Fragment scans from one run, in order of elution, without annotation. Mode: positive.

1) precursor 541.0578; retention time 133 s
{"peaks": [[156.011, 51.76], [215.132, 6.73], [251.011, 3.75], [270.994, 9.19], [271.032, 100.00], [272.035, 13.20], [273.025, 9.06], [354.915, 3.62], [412.991, 4.53], [417.342, 4.40], [429.738, 4.14], [443.151, 3.88], [445.058, 4.66], [456.956, 4.27], [457.651, 3.75], [462.194, 5.30], [469.025, 4.79], [478.011, 4.27]]}

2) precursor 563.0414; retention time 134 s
{"peaks": [[217.114, 5.13], [271.038, 9.40], [275.088, 5.13], [292.960, 14.32], [293.012, 100.00], [294.017, 11.54], [295.010, 5.34], [301.105, 6.41], [310.977, 5.55], [311.018, 8.54], [313.212, 5.13], [344.975, 5.34], [363.019, 11.75], [368.375, 6.62], [384.964, 7.05], [440.292, 5.77], [449.001, 8.33], [531.955, 5.98]]}

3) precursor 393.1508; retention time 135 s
{"peaks": [[189.060, 6.76], [195.085, 4.55], [202.072, 5.33], [204.088, 12.09], [216.088, 100.00], [217.090, 11.83], [218.112, 7.93], [226.069, 5.85], [227.071, 5.20], [230.100, 5.85], [240.091, 14.95], [246.100, 15.21], [247.104, 5.46], [272.110, 7.41], [300.076, 4.55], [300.108, 23.02], [375.140, 6.89], [393.156, 67.38]]}

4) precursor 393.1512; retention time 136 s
{"peaks": [[160.955, 10.18], [201.063, 13.48], [201.122, 12.88], [215.941, 10.48], [216.089, 100.00], [217.091, 11.98], [218.098, 9.88], [230.101, 36.52], [238.992, 8.69], [240.090, 47.61], [241.094, 13.17], [250.972, 8.69], [268.082, 16.77], [279.135, 8.69], [300.112, 72.17], [338.055, 8.98], [375.144, 11.08], [393.150, 74.56]]}

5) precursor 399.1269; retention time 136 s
{"peaks": [[111.078, 7.93], [112.121, 8.54], [203.135, 9.45], [214.032, 10.36], [215.036, 10.36], [255.014, 8.84], [261.069, 7.62], [268.741, 10.97], [276.950, 7.93], [293.090, 8.84], [295.982, 7.62], [298.962, 8.84], [356.119, 8.54], [356.996, 7.93], [361.063, 8.23], [366.829, 8.84], [380.152, 9.45], [399.124, 100.00]]}

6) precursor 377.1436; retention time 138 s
{"peaks": [[85.103, 5.32], [130.073, 8.99], [172.090, 6.42], [195.022, 5.14], [198.067, 11.93], [200.037, 8.07], [243.089, 31.57], [244.094, 15.60], [270.055, 5.32], [278.098, 6.42], [282.053, 5.14], [296.979, 6.05], [316.120, 5.14], [323.200, 5.69], [337.206, 5.51], [369.171, 5.51], [375.251, 6.97], [377.142, 100.00]]}

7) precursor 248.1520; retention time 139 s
{"peaks": [[84.083, 7.45], [112.111, 11.55], [119.049, 12.05], [141.071, 6.46], [155.117, 28.81], [156.122, 11.80], [157.126, 5.96], [178.065, 6.96], [191.043, 6.09], [209.058, 5.47], [212.174, 6.71], [225.064, 9.81], [225.092, 90.04], [226.089, 20.74], [227.152, 7.95], [229.202, 34.67], [240.139, 5.59], [248.153, 100.00]]}

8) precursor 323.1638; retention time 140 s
{"peaks": [[101.065, 7.41], [124.075, 100.00], [125.077, 13.57], [138.089, 9.26], [154.139, 8.03], [155.981, 7.10], [170.003, 6.79], [179.046, 7.71], [195.113, 6.79], [218.873, 6.48], [252.871, 8.64], [264.952, 8.03], [271.173, 8.03], [281.892, 6.48], [286.064, 6.48], [303.143, 11.11], [306.081, 7.41], [313.897, 14.50]]}

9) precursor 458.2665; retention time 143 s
{"peaks": [[124.992, 6.99], [148.982, 5.99], [155.040, 5.79], [185.128, 6.19], [186.776, 6.99], [205.133, 8.58], [206.116, 24.35], [249.077, 7.18], [286.946, 6.79], [312.371, 6.99], [315.136, 10.78], [353.174, 6.19], [366.143, 7.18], [396.115, 6.99], [415.243, 6.59], [439.181, 8.98], [448.758, 6.38], [458.270, 100.00]]}

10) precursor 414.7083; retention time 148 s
{"peaks": [[116.071, 100.00], [139.046, 7.39], [140.069, 17.94], [186.107, 8.18], [215.140, 28.76], [219.019, 10.29], [223.018, 7.65], [283.099, 7.39], [289.950, 8.71], [331.216, 8.71], [334.171, 10.03], [343.177, 15.31], [344.159, 10.29], [347.026, 7.92], [368.861, 8.18], [391.189, 8.44], [394.011, 9.76], [412.191, 17.42]]}

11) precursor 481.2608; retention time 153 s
{"peaks": [[137.056, 7.37], [154.088, 6.23], [171.110, 9.35], [179.099, 9.35], [183.113, 6.23], [215.029, 6.23], [215.144, 6.80], [245.065, 7.08], [249.132, 6.80], [254.051, 8.50], [274.043, 11.61], [285.064, 7.37], [339.155, 9.35], [358.978, 11.05], [421.871, 9.63], [461.261, 7.08], [479.163, 6.80], [481.264, 100.00]]}

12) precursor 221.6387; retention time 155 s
{"peaks": [[98.096, 7.29], [107.049, 100.00], [111.064, 5.17], [129.134, 5.17], [138.090, 9.12], [140.006, 5.77], [146.997, 6.69], [149.043, 6.38], [177.031, 8.81], [182.997, 6.69], [190.064, 7.60], [197.011, 13.07], [203.033, 7.29], [206.088, 8.21], [206.117, 47.73], [207.131, 16.11], [208.078, 12.46], [220.127, 8.21]]}

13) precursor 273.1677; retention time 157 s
{"peaks": [[91.041, 8.72], [116.056, 7.72], [141.064, 7.72], [167.013, 7.39], [169.984, 7.05], [175.027, 6.04], [184.029, 11.74], [215.001, 7.05], [234.044, 7.05], [248.001, 9.39], [249.984, 11.41], [255.030, 7.39], [262.036, 11.07], [263.135, 9.06], [266.869, 6.71], [267.081, 7.72], [268.143, 7.39], [273.169, 100.00]]}

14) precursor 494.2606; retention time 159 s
{"peaks": [[149.056, 7.42], [181.021, 16.94], [209.069, 8.59], [217.084, 7.42], [225.048, 6.96], [263.149, 7.19], [266.977, 6.49], [301.134, 6.73], [326.654, 8.59], [329.065, 6.96], [350.133, 10.68], [374.728, 6.49], [380.203, 7.65], [380.902, 7.19], [408.125, 8.12], [440.495, 6.49], [492.155, 8.12], [494.265, 100.00]]}

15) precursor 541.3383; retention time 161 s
{"peaks": [[100.079, 15.03], [171.148, 16.75], [172.153, 5.18], [205.135, 5.18], [206.117, 22.80], [220.131, 6.39], [248.091, 5.18], [251.117, 5.18], [271.045, 5.53], [278.001, 5.87], [309.036, 5.18], [360.902, 6.05], [363.014, 5.53], [408.899, 5.53], [425.254, 6.56], [535.264, 5.01], [539.258, 9.50], [541.336, 100.00]]}

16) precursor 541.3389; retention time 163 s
{"peaks": [[130.067, 7.17], [141.079, 5.20], [182.028, 5.91], [206.118, 6.63], [213.026, 5.38], [221.075, 7.17], [226.099, 5.55], [277.190, 12.37], [318.100, 8.06], [337.198, 5.55], [375.271, 8.78], [393.285, 5.38], [404.110, 5.55], [431.531, 6.27], [443.333, 6.27], [495.462, 6.45], [524.143, 5.38], [541.336, 100.00]]}

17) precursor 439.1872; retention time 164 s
{"peaks": [[120.080, 14.10], [186.091, 7.69], [201.055, 28.98], [230.979, 8.72], [251.067, 8.20], [263.076, 13.59], [298.107, 8.46], [324.100, 17.43], [340.119, 10.77], [352.121, 8.20], [368.113, 7.69], [396.940, 8.20], [417.046, 10.25], [422.159, 25.90], [423.233, 11.28], [425.218, 7.69], [433.245, 7.69], [439.184, 100.00]]}

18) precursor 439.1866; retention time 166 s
{"peaks": [[165.942, 6.18], [169.104, 10.86], [185.853, 6.56], [201.056, 22.29], [202.053, 8.05], [250.090, 5.80], [253.015, 5.99], [256.059, 13.11], [291.065, 6.56], [292.009, 8.61], [292.073, 5.80], [294.097, 9.74], [323.091, 8.61], [340.023, 8.61], [344.001, 7.12], [421.016, 7.12], [422.157, 15.73], [439.183, 100.00]]}

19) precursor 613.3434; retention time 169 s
{"peaks": [[159.081, 6.84], [172.070, 6.84], [242.142, 6.84], [280.844, 8.10], [285.989, 6.33], [289.043, 8.86], [342.848, 7.59], [394.993, 6.33], [397.887, 8.61], [398.111, 6.84], [417.980, 7.09], [448.241, 7.34], [457.238, 7.59], [488.539, 7.09], [528.270, 15.70], [587.081, 7.09], [610.286, 6.33], [613.338, 100.00]]}

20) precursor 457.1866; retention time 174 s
{"peaks": [[86.094, 10.00], [138.093, 8.11], [164.075, 11.35], [171.026, 8.65], [195.120, 8.11], [200.082, 8.92], [219.079, 8.92], [224.976, 11.62], [228.079, 10.00], [253.982, 11.08], [295.099, 8.11], [308.091, 8.11], [314.083, 13.51], [323.089, 12.98], [332.100, 100.00], [333.099, 13.51], [345.074, 10.27], [384.913, 9.19]]}

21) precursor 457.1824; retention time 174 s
{"peaks": [[95.084, 4.53], [136.077, 4.24], [151.067, 5.80], [164.071, 17.97], [172.086, 6.22], [180.004, 6.93], [196.004, 5.09], [202.010, 5.09], [247.079, 5.66], [254.102, 4.95], [267.077, 4.39], [289.096, 4.39], [314.088, 9.76], [314.981, 4.95], [326.942, 5.66], [332.099, 100.00], [333.103, 17.54], [334.146, 4.39]]}

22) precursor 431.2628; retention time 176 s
{"peaks": [[114.092, 6.92], [194.111, 13.13], [217.156, 7.37], [221.129, 6.92], [228.107, 7.60], [248.157, 7.60], [257.134, 11.52], [285.851, 7.37], [288.115, 7.14], [298.143, 7.60], [299.130, 7.37], [307.162, 14.51], [307.193, 15.89], [335.785, 7.37], [364.957, 9.22], [373.107, 7.37], [429.235, 8.29], [431.266, 100.00]]}

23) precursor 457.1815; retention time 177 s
{"peaks": [[136.071, 10.16], [137.077, 8.75], [169.034, 8.04], [201.120, 7.90], [226.071, 5.22], [228.076, 12.41], [270.097, 5.50], [271.087, 6.35], [272.067, 5.36], [314.082, 12.41], [316.088, 5.50], [318.099, 6.91], [319.033, 5.08], [332.055, 7.76], [332.096, 100.00], [333.100, 29.05], [378.236, 5.36], [457.183, 10.86]]}

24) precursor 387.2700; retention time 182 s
{"peaks": [[109.103, 7.41], [116.066, 10.37], [138.130, 7.90], [145.045, 7.90], [178.118, 8.89], [197.130, 11.11], [205.131, 100.00], [206.134, 13.57], [221.034, 6.92], [228.137, 17.04], [259.865, 15.31], [294.167, 6.67], [315.674, 7.90], [326.971, 8.64], [352.904, 6.92], [353.067, 6.92], [376.948, 6.92], [385.254, 11.11]]}

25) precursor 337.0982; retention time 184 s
{"peaks": [[124.070, 9.29], [129.106, 6.13], [136.072, 5.76], [164.068, 32.89], [165.068, 6.32], [182.079, 100.00], [186.929, 5.20], [222.969, 5.39], [224.161, 5.76], [227.125, 4.83], [231.049, 5.02], [253.975, 5.02], [256.110, 5.95], [257.031, 5.20], [283.015, 6.51], [303.047, 6.51], [305.154, 6.32], [310.952, 5.39]]}

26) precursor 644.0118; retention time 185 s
{"peaks": [[114.054, 8.99], [138.049, 9.55], [256.093, 7.31], [285.063, 7.31], [313.045, 10.11], [330.372, 9.27], [331.223, 9.55], [376.976, 9.55], [383.736, 9.55], [416.715, 7.59], [490.093, 11.52], [498.203, 8.71], [503.969, 8.99], [506.017, 8.15], [571.595, 7.59], [576.217, 7.87], [612.631, 10.11], [644.009, 100.00]]}

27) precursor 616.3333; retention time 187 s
{"peaks": [[204.975, 36.65], [229.147, 52.69], [232.922, 38.16], [243.936, 62.60], [244.929, 42.75], [245.937, 100.00], [246.919, 58.79], [247.931, 61.08], [265.944, 61.08], [274.928, 64.11], [289.943, 64.11], [329.960, 36.65], [393.975, 54.20], [413.976, 61.08], [415.979, 55.71], [475.990, 65.62], [540.010, 86.28], [616.337, 38.94]]}

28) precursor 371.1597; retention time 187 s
{"peaks": [[140.069, 8.41], [203.121, 5.85], [243.947, 9.14], [292.986, 7.13], [293.922, 6.22], [301.000, 9.87], [306.076, 5.12], [316.114, 7.31], [326.972, 7.68], [338.685, 8.41], [340.012, 6.58], [348.024, 9.14], [349.006, 15.91], [353.143, 6.03], [360.011, 9.87], [369.233, 6.03], [369.342, 5.30], [371.160, 100.00]]}

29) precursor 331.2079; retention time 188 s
{"peaks": [[86.102, 10.94], [91.054, 8.81], [105.032, 10.03], [112.089, 8.81], [149.060, 72.02], [150.065, 18.24], [171.115, 9.12], [180.936, 8.21], [185.127, 7.90], [215.988, 10.64], [249.114, 10.03], [255.013, 11.25], [263.080, 9.42], [268.912, 8.51], [278.085, 9.12], [313.153, 12.16], [329.201, 16.42], [331.207, 100.00]]}

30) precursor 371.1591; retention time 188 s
{"peaks": [[140.106, 6.19], [160.991, 8.01], [176.034, 6.74], [193.050, 6.38], [207.120, 6.56], [211.982, 5.83], [227.062, 5.28], [303.041, 5.47], [303.112, 6.01], [312.033, 6.92], [328.999, 5.83], [341.750, 8.56], [356.870, 5.83], [360.012, 11.11], [369.016, 6.74], [369.258, 5.65], [369.351, 7.83], [371.164, 100.00]]}

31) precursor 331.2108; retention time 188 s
{"peaks": [[84.044, 5.12], [86.100, 5.32], [105.033, 6.49], [149.060, 26.98], [149.994, 5.32], [175.117, 4.92], [241.039, 7.09], [249.048, 6.49], [253.197, 5.51], [260.101, 6.49], [264.935, 6.30], [271.154, 6.30], [294.140, 8.07], [295.214, 8.07], [301.121, 5.51], [303.117, 5.91], [329.192, 32.08], [331.209, 100.00]]}

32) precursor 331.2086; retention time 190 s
{"peaks": [[120.084, 2.73], [149.036, 2.22], [149.060, 10.50], [150.067, 2.96], [161.138, 2.00], [194.130, 2.07], [207.076, 2.00], [210.968, 2.07], [244.040, 2.22], [246.910, 2.51], [247.129, 2.66], [250.976, 2.22], [266.109, 3.70], [285.138, 2.44], [292.099, 2.00], [293.181, 2.66], [329.194, 7.98], [331.208, 100.00]]}

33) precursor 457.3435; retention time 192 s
{"peaks": [[112.049, 10.13], [118.072, 7.85], [164.037, 8.10], [196.043, 6.84], [213.045, 7.34], [225.894, 9.11], [260.049, 6.84], [262.121, 8.86], [292.947, 7.34], [330.927, 10.38], [368.923, 7.85], [373.929, 8.86], [399.063, 7.34], [423.162, 8.61], [438.186, 7.59], [440.320, 12.40], [455.223, 11.14], [457.341, 100.00]]}

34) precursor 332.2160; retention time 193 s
{"peaks": [[96.088, 28.17], [149.063, 67.98], [167.042, 36.90], [171.096, 32.04], [195.092, 32.04], [227.118, 43.69], [243.048, 25.25], [246.922, 30.09], [252.143, 30.09], [255.111, 60.18], [259.011, 25.25], [267.020, 25.25], [269.116, 29.13], [273.070, 29.13], [281.067, 39.82], [301.113, 45.64], [309.025, 33.00], [332.212, 100.00]]}

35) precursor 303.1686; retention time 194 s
{"peaks": [[79.057, 4.04], [98.988, 3.43], [120.084, 10.17], [121.089, 7.97], [124.077, 24.15], [155.076, 3.43], [167.089, 3.56], [171.115, 5.15], [180.102, 100.00], [181.107, 20.96], [241.073, 4.53], [243.048, 3.19], [252.080, 3.68], [259.079, 3.19], [279.096, 4.29], [284.219, 3.19], [291.134, 4.78], [303.169, 20.96]]}

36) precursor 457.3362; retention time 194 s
{"peaks": [[87.100, 53.09], [136.115, 63.28], [167.121, 53.09], [187.055, 65.31], [221.168, 55.12], [232.076, 73.48], [254.046, 57.15], [261.074, 61.25], [299.123, 71.44], [311.193, 93.91], [326.250, 67.34], [339.873, 67.34], [346.093, 100.00], [369.271, 61.25], [413.482, 59.18], [430.061, 57.15], [431.181, 85.70], [455.129, 67.34]]}

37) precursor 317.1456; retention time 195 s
{"peaks": [[87.007, 7.71], [105.034, 16.22], [123.114, 9.05], [148.080, 10.64], [149.061, 100.00], [150.902, 11.44], [166.100, 8.51], [194.082, 10.37], [194.116, 9.05], [218.162, 8.25], [225.075, 8.51], [237.095, 9.31], [245.045, 9.05], [258.059, 12.23], [274.959, 8.78], [295.122, 9.58], [301.146, 11.97], [317.150, 15.16]]}

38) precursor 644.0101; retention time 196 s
{"peaks": [[120.074, 8.79], [143.121, 9.70], [147.043, 9.09], [171.115, 9.09], [234.942, 13.02], [323.216, 9.39], [341.188, 8.79], [424.876, 9.39], [428.956, 9.09], [459.092, 11.21], [488.991, 9.09], [494.521, 9.70], [497.847, 9.09], [541.961, 12.12], [593.686, 9.70], [601.001, 9.70], [633.842, 10.61], [644.014, 100.00]]}

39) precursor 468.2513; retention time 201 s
{"peaks": [[99.990, 9.64], [150.051, 12.35], [199.016, 13.26], [200.950, 10.54], [212.133, 10.85], [219.103, 11.15], [226.141, 13.85], [269.129, 14.45], [276.053, 12.65], [281.120, 11.44], [281.176, 10.54], [285.156, 33.74], [343.164, 38.26], [344.173, 84.03], [385.988, 9.94], [417.070, 11.15], [466.220, 9.94], [468.251, 100.00]]}

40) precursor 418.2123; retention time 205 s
{"peaks": [[149.137, 8.20], [189.010, 8.46], [191.020, 8.20], [195.075, 8.97], [209.133, 8.72], [219.102, 8.20], [234.114, 11.28], [235.124, 15.38], [249.140, 12.56], [273.011, 8.72], [279.110, 9.74], [294.134, 100.00], [295.146, 9.74], [366.229, 11.02], [369.854, 7.18], [377.734, 10.00], [386.691, 7.69], [418.208, 92.29]]}

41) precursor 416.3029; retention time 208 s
{"peaks": [[86.091, 6.48], [125.059, 6.07], [153.072, 6.07], [191.176, 6.68], [219.091, 13.16], [220.102, 7.09], [223.997, 6.27], [249.144, 8.50], [272.109, 5.87], [291.782, 6.88], [293.145, 6.48], [294.135, 46.75], [295.143, 18.42], [331.211, 11.74], [355.031, 6.68], [382.181, 7.69], [391.733, 6.88], [416.300, 100.00]]}

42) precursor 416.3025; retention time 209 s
{"peaks": [[195.052, 5.24], [201.028, 5.24], [201.172, 7.93], [212.917, 4.60], [219.177, 5.24], [234.119, 8.57], [237.186, 8.25], [279.117, 4.60], [281.053, 5.87], [294.135, 19.20], [317.386, 4.60], [368.442, 5.08], [383.779, 5.71], [396.789, 5.08], [403.019, 4.76], [405.210, 4.92], [414.320, 4.76], [416.303, 100.00]]}

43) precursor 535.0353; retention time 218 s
{"peaks": [[144.083, 3.43], [183.951, 8.53], [188.074, 22.39], [201.962, 10.45], [260.979, 3.07], [278.985, 5.98], [293.957, 5.73], [300.980, 2.98], [301.982, 5.91], [302.987, 49.17], [303.992, 7.70], [304.988, 2.89], [319.989, 5.91], [347.967, 6.29], [348.975, 28.91], [349.978, 6.16], [533.041, 7.26], [535.035, 100.00]]}

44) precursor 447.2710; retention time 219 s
{"peaks": [[129.142, 7.71], [137.067, 7.46], [160.048, 8.46], [194.108, 9.20], [205.047, 11.69], [229.071, 7.96], [290.158, 9.20], [297.230, 11.69], [304.122, 7.71], [342.098, 8.70], [345.687, 10.45], [385.287, 7.71], [395.834, 7.96], [424.147, 8.46], [430.335, 16.42], [445.257, 8.21], [445.292, 8.46], [447.272, 100.00]]}

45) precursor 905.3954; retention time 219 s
{"peaks": [[149.060, 13.43], [299.155, 8.39], [331.059, 10.40], [408.221, 8.72], [481.000, 9.39], [519.178, 8.39], [548.090, 10.06], [587.059, 9.06], [591.273, 8.72], [601.570, 9.73], [626.263, 9.06], [629.095, 8.72], [631.171, 10.74], [633.898, 10.74], [681.018, 12.08], [837.453, 9.39], [853.927, 8.72], [905.392, 100.00]]}

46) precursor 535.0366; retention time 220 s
{"peaks": [[144.085, 6.87], [183.953, 5.14], [188.075, 23.89], [201.965, 7.33], [278.985, 6.63], [301.978, 5.25], [302.990, 43.92], [303.988, 7.79], [319.988, 7.67], [347.964, 6.35], [348.976, 23.49], [350.969, 6.00], [365.974, 5.36], [429.229, 7.73], [447.240, 5.19], [511.262, 13.96], [533.043, 10.33], [535.035, 100.00]]}

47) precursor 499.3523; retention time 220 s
{"peaks": [[115.963, 4.52], [142.061, 3.79], [160.133, 7.09], [173.134, 4.28], [221.153, 3.67], [243.133, 7.34], [248.189, 3.79], [362.020, 4.16], [375.164, 4.40], [403.949, 3.79], [417.149, 4.03], [429.084, 3.67], [440.314, 7.09], [458.142, 4.52], [467.560, 3.79], [494.148, 3.91], [496.238, 4.40], [499.350, 100.00]]}

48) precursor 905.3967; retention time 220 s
{"peaks": [[162.073, 9.41], [287.152, 6.65], [371.719, 7.11], [409.707, 7.57], [416.239, 8.72], [485.546, 7.11], [492.353, 6.88], [497.167, 7.80], [559.951, 7.34], [567.136, 7.11], [570.040, 8.48], [574.615, 9.86], [592.238, 6.88], [628.959, 9.41], [644.268, 9.41], [706.753, 7.34], [847.200, 6.88], [905.395, 100.00]]}

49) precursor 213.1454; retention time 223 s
{"peaks": [[119.017, 10.55], [135.080, 9.86], [142.080, 9.52], [143.994, 9.86], [151.939, 10.21], [167.064, 10.21], [177.081, 8.50], [195.048, 6.12], [200.100, 8.84], [209.058, 10.55], [213.144, 100.00]]}

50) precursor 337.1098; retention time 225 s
{"peaks": [[116.035, 2.12], [124.075, 2.53], [168.101, 3.21], [181.026, 2.26], [190.978, 1.84], [208.969, 2.32], [223.085, 2.19], [243.107, 2.12], [305.908, 1.78], [314.744, 1.91], [314.926, 1.91], [315.013, 1.91], [324.141, 22.14], [324.986, 1.91], [325.154, 2.67], [331.215, 1.91], [333.655, 2.19], [337.105, 100.00]]}

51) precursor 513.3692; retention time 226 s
{"peaks": [[108.088, 6.52], [119.086, 7.82], [179.002, 8.26], [182.048, 6.52], [211.105, 6.52], [211.142, 11.96], [229.156, 6.52], [263.218, 7.61], [267.158, 6.96], [298.118, 7.61], [332.202, 8.91], [412.021, 6.96], [456.866, 6.52], [462.255, 10.22], [462.734, 7.17], [480.970, 6.96], [497.365, 8.48], [513.370, 100.00]]}

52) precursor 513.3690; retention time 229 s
{"peaks": [[122.110, 6.01], [257.976, 5.36], [293.072, 5.03], [313.987, 4.87], [342.929, 4.87], [353.254, 4.71], [371.065, 4.71], [386.050, 4.71], [398.041, 5.52], [413.262, 6.33], [414.187, 4.71], [422.870, 4.71], [462.270, 6.65], [480.283, 5.36], [488.520, 5.03], [495.353, 8.76], [499.276, 4.87], [513.367, 100.00]]}

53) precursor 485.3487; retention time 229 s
{"peaks": [[180.104, 21.91], [203.075, 19.67], [203.176, 19.10], [207.000, 18.54], [219.076, 17.42], [256.128, 17.98], [272.151, 21.91], [322.681, 20.79], [331.161, 29.22], [348.082, 18.54], [359.156, 100.00], [431.313, 33.15], [432.318, 17.42], [436.010, 18.54], [445.112, 21.35], [448.465, 18.54], [483.161, 21.35], [485.344, 18.54]]}

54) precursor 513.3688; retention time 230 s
{"peaks": [[120.050, 9.03], [162.066, 9.97], [187.106, 10.90], [194.089, 8.72], [213.028, 11.21], [233.074, 8.72], [249.152, 9.34], [251.190, 9.66], [299.196, 10.90], [302.193, 13.71], [332.052, 9.03], [338.133, 10.28], [379.306, 9.97], [411.690, 9.34], [446.035, 10.28], [464.104, 10.28], [497.140, 9.03], [513.372, 100.00]]}

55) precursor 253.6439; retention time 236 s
{"peaks": [[137.057, 8.54], [157.106, 9.12], [161.073, 9.69], [164.084, 11.11], [177.086, 9.40], [178.083, 9.69], [182.851, 9.97], [183.080, 12.25], [185.085, 8.83], [206.117, 13.11], [208.960, 10.54], [224.123, 94.58], [233.131, 60.69], [235.101, 11.68], [241.073, 9.69], [242.137, 100.00], [245.143, 13.67], [251.139, 32.47]]}

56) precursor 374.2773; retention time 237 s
{"peaks": [[107.085, 2.71], [119.087, 4.12], [133.101, 3.32], [145.101, 5.47], [147.118, 4.18], [159.117, 6.16], [173.131, 2.75], [185.131, 2.86], [199.149, 3.43], [213.164, 8.36], [241.195, 3.49], [245.155, 4.04], [247.169, 3.70], [337.252, 4.95], [355.263, 100.00], [356.267, 27.03], [357.269, 3.33], [374.278, 6.45]]}

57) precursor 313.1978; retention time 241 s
{"peaks": [[81.031, 8.39], [105.034, 10.06], [109.074, 7.72], [109.103, 8.72], [149.057, 55.37], [150.106, 8.39], [205.101, 15.10], [222.940, 13.09], [232.934, 7.72], [238.119, 7.72], [263.157, 19.80], [271.153, 10.06], [272.256, 8.06], [273.182, 9.06], [280.114, 8.72], [300.006, 10.74], [303.172, 8.06], [313.198, 100.00]]}

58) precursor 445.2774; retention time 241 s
{"peaks": [[117.072, 9.86], [127.887, 8.17], [137.060, 8.73], [138.064, 9.58], [185.086, 8.45], [186.989, 8.45], [203.075, 8.45], [251.153, 10.42], [273.189, 8.45], [286.979, 8.17], [292.954, 13.24], [304.144, 9.30], [353.693, 8.17], [375.104, 9.58], [381.310, 7.89], [414.351, 9.01], [438.216, 13.24], [445.277, 100.00]]}

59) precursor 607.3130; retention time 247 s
{"peaks": [[148.074, 13.06], [166.086, 100.00], [167.090, 14.06], [180.097, 10.90], [273.162, 10.19], [274.158, 6.17], [291.169, 67.58], [292.174, 7.03], [298.130, 5.88], [303.139, 13.06], [303.168, 37.87], [304.172, 8.75], [305.149, 8.47], [379.327, 6.31], [429.193, 6.03], [482.223, 10.76], [513.152, 8.18], [607.307, 66.55]]}

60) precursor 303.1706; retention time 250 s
{"peaks": [[97.096, 3.35], [124.076, 11.64], [144.083, 4.93], [166.088, 7.73], [172.101, 4.10], [180.102, 4.10], [187.006, 5.22], [202.127, 3.54], [215.116, 9.22], [216.119, 3.45], [231.158, 4.47], [243.146, 21.13], [244.155, 8.66], [257.168, 4.38], [259.104, 5.12], [260.129, 4.10], [281.165, 4.93], [303.169, 100.00]]}

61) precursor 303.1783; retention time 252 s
{"peaks": [[79.057, 21.85], [85.105, 31.93], [106.067, 35.31], [133.095, 23.53], [148.899, 23.53], [169.093, 22.70], [171.114, 22.70], [180.101, 32.78], [187.041, 38.67], [187.098, 23.53], [190.080, 34.48], [214.117, 42.86], [228.123, 32.78], [241.153, 27.74], [243.149, 100.00], [260.125, 26.89], [288.147, 23.53], [291.164, 23.53]]}

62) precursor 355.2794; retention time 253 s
{"peaks": [[81.071, 43.67], [119.085, 43.67], [131.082, 83.49], [145.102, 66.99], [147.118, 46.60], [159.121, 100.00], [160.120, 41.75], [165.073, 42.71], [181.100, 43.67], [195.141, 47.56], [197.130, 57.26], [199.150, 65.03], [235.142, 48.52], [245.152, 70.84], [261.185, 90.30], [271.169, 94.16], [337.245, 44.67], [353.249, 78.61]]}

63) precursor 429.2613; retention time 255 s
{"peaks": [[81.072, 3.94], [119.084, 3.33], [128.117, 2.04], [133.064, 2.44], [155.004, 2.04], [157.101, 4.62], [197.063, 2.72], [225.166, 2.24], [253.138, 1.97], [305.130, 2.78], [344.009, 2.58], [346.077, 3.26], [356.665, 2.17], [391.246, 2.31], [400.007, 2.72], [427.246, 7.20], [427.304, 2.38], [429.260, 100.00]]}

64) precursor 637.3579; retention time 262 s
{"peaks": [[89.062, 11.38], [180.102, 13.79], [222.113, 100.00], [243.150, 10.69], [301.154, 15.86], [303.176, 18.62], [323.179, 11.04], [337.104, 22.75], [343.157, 12.07], [347.196, 77.93], [348.191, 15.86], [357.107, 14.14], [364.977, 15.52], [447.837, 10.35], [464.071, 10.35], [557.572, 13.10], [562.303, 14.14], [622.350, 13.79]]}

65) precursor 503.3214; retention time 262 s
{"peaks": [[86.096, 10.97], [105.079, 9.68], [127.113, 9.36], [188.073, 10.32], [210.987, 10.64], [261.118, 17.74], [279.971, 9.36], [304.185, 9.68], [309.867, 10.32], [312.159, 10.32], [320.904, 9.68], [334.035, 9.36], [376.788, 10.97], [417.861, 10.32], [431.286, 11.29], [458.002, 15.81], [501.293, 9.68], [503.320, 100.00]]}

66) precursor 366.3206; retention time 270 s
{"peaks": [[81.074, 16.92], [95.062, 37.45], [100.887, 15.39], [105.054, 13.33], [112.086, 73.36], [129.068, 14.87], [135.125, 17.96], [182.048, 13.85], [203.059, 17.44], [213.119, 15.39], [256.174, 17.44], [281.020, 14.37], [281.161, 18.98], [287.115, 16.41], [315.390, 24.62], [348.302, 100.00], [349.307, 20.01], [359.205, 14.37]]}

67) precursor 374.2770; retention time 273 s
{"peaks": [[119.085, 2.57], [145.101, 3.81], [159.117, 5.57], [185.134, 2.92], [199.148, 4.92], [213.164, 5.42], [227.143, 2.92], [227.180, 3.70], [239.179, 7.83], [245.153, 6.37], [254.203, 5.07], [273.185, 3.02], [319.242, 2.70], [337.251, 6.68], [355.263, 100.00], [356.266, 26.25], [357.270, 3.18], [374.277, 9.93]]}

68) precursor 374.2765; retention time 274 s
{"peaks": [[145.101, 5.22], [159.117, 5.72], [185.132, 3.33], [199.148, 6.60], [213.164, 5.96], [227.145, 3.17], [227.179, 5.19], [239.180, 8.78], [245.154, 7.37], [247.169, 3.72], [254.202, 5.52], [255.209, 3.72], [273.186, 4.21], [337.255, 6.01], [355.263, 100.00], [356.266, 27.37], [357.271, 3.42], [374.277, 7.89]]}

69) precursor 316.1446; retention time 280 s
{"peaks": [[121.089, 37.96], [124.077, 32.91], [139.095, 12.15], [149.059, 57.96], [166.081, 10.63], [178.053, 17.21], [179.000, 9.88], [180.101, 100.00], [181.107, 19.24], [214.078, 9.11], [217.009, 10.13], [222.046, 13.16], [223.055, 12.66], [224.064, 9.11], [240.055, 54.20], [258.066, 26.07], [303.170, 29.13], [316.145, 14.69]]}

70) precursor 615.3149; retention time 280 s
{"peaks": [[136.922, 7.31], [146.058, 7.62], [180.102, 14.38], [190.951, 5.98], [202.085, 42.19], [203.088, 8.16], [213.972, 10.64], [313.152, 86.87], [314.153, 12.04], [325.151, 37.21], [326.150, 9.17], [413.234, 7.92], [431.252, 6.14], [490.232, 5.91], [493.199, 9.79], [511.206, 11.42], [552.236, 5.91], [615.314, 100.00]]}

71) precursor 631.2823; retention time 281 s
{"peaks": [[180.110, 4.66], [222.045, 8.42], [236.059, 5.38], [240.056, 12.55], [254.068, 6.36], [272.079, 5.38], [303.171, 16.04], [329.116, 14.78], [347.132, 21.59], [359.128, 15.95], [365.141, 26.78], [366.139, 8.51], [377.142, 9.86], [400.133, 5.47], [401.147, 12.55], [506.196, 10.22], [508.214, 15.05], [631.281, 100.00]]}

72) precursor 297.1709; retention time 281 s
{"peaks": [[110.062, 15.04], [120.079, 9.61], [124.075, 9.27], [125.084, 22.99], [126.092, 31.81], [131.075, 43.70], [140.078, 9.97], [154.075, 57.28], [164.071, 18.27], [166.086, 100.00], [167.093, 13.11], [172.089, 10.84], [179.096, 19.06], [180.102, 77.78], [235.131, 21.94], [271.144, 15.73], [285.158, 7.34], [295.256, 8.57]]}

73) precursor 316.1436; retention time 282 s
{"peaks": [[120.080, 6.03], [121.087, 8.60], [124.074, 7.32], [149.059, 46.73], [166.087, 10.66], [178.054, 5.65], [180.102, 100.00], [181.106, 14.50], [196.072, 5.78], [214.075, 9.11], [222.041, 10.66], [240.054, 26.95], [241.057, 4.88], [258.065, 22.85], [299.134, 5.39], [303.175, 45.58], [304.175, 7.70], [316.144, 5.78]]}

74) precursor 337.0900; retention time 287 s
{"peaks": [[83.088, 17.89], [109.033, 19.75], [155.070, 19.13], [180.107, 66.04], [181.108, 38.27], [203.010, 24.68], [245.212, 25.92], [258.067, 30.23], [266.192, 27.77], [295.026, 20.98], [303.174, 66.65], [304.175, 66.04], [316.147, 100.00], [324.113, 27.15], [330.104, 26.53], [335.183, 26.53], [335.215, 28.38], [335.240, 29.02]]}

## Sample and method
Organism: Homo sapiens
Instrument: impact
Preparation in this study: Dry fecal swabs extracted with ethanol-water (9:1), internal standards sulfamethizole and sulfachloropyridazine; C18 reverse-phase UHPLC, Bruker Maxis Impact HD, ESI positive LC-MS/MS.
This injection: clinical group: healthy; extract: ethanol-water (9:1); material: feces; method: C18 reverse phase, ESI positive, Maxis Impact HD; time: day 6
Study: Malawi Legume Study
